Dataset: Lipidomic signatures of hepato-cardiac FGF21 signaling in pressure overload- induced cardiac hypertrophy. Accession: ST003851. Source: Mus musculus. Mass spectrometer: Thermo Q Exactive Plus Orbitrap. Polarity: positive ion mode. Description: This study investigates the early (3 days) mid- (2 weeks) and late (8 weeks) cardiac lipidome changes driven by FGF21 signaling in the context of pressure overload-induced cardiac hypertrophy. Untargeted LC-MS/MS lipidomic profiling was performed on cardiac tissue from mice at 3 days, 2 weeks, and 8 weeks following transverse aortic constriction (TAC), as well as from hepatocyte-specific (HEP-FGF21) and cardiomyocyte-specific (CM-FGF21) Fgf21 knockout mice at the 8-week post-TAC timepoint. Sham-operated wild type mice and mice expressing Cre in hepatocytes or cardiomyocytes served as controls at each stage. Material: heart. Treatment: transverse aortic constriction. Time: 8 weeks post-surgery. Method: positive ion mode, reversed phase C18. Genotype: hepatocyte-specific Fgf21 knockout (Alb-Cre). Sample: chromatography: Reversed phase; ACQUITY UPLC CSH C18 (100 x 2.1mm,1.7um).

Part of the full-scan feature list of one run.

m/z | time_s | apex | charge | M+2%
749.546 | 739 | 4.3e5 | - | -
239.158 | 741 | 5.0e5 | - | -
228.150 | 741 | 4.6e5 | - | -
265.210 | 743 | 6.2e5 | - | -
214.191 | 743 | 4.2e5 | - | -
256.166 | 745 | 4.2e5 | - | -
308.197 | 745 | 3.9e5 | - | -
209.176 | 747 | 5.8e5 | - | -
170.129 | 747 | 4.4e5 | - | -
181.145 | 749 | 4.7e5 | - | -
157.097 | 749 | 4.3e5 | - | -
748.623 | 751 | 9.3e5 | - | -
222.168 | 751 | 8.4e5 | - | -
230.186 | 751 | 4.8e5 | - | -
319.261 | 754 | 4.1e5 | - | -
202.119 | 756 | 5.1e5 | - | -
295.260 | 756 | 4.8e5 | - | -
661.494 | 756 | 4.7e5 | - | -
267.229 | 756 | 4.2e5 | - | -
223.155 | 760 | 5.1e5 | - | -
262.203 | 760 | 4.1e5 | - | -
197.202 | 762 | 6.2e5 | - | -
178.086 | 762 | 6.0e5 | - | -
686.573 | 766 | 8.5e5 | - | -
704.560 | 766 | 5.9e5 | - | -
254.150 | 766 | 5.6e5 | - | -
268.238 | 766 | 4.8e5 | - | -
304.202 | 766 | 4.7e5 | - | -
293.245 | 766 | 4.6e5 | - | -
252.179 | 766 | 4.4e5 | - | -
269.176 | 767 | 6.0e5 | - | -
279.182 | 767 | 4.7e5 | - | -
198.197 | 767 | 4.4e5 | - | -
187.108 | 767 | 4.3e5 | - | -
335.244 | 767 | 3.9e5 | - | -
275.187 | 771 | 5.3e5 | - | -
263.195 | 777 | 4.7e5 | - | -
245.176 | 777 | 4.2e5 | - | -
310.224 | 783 | 4.8e5 | - | -
543.384 | 784 | 8.2e5 | - | -
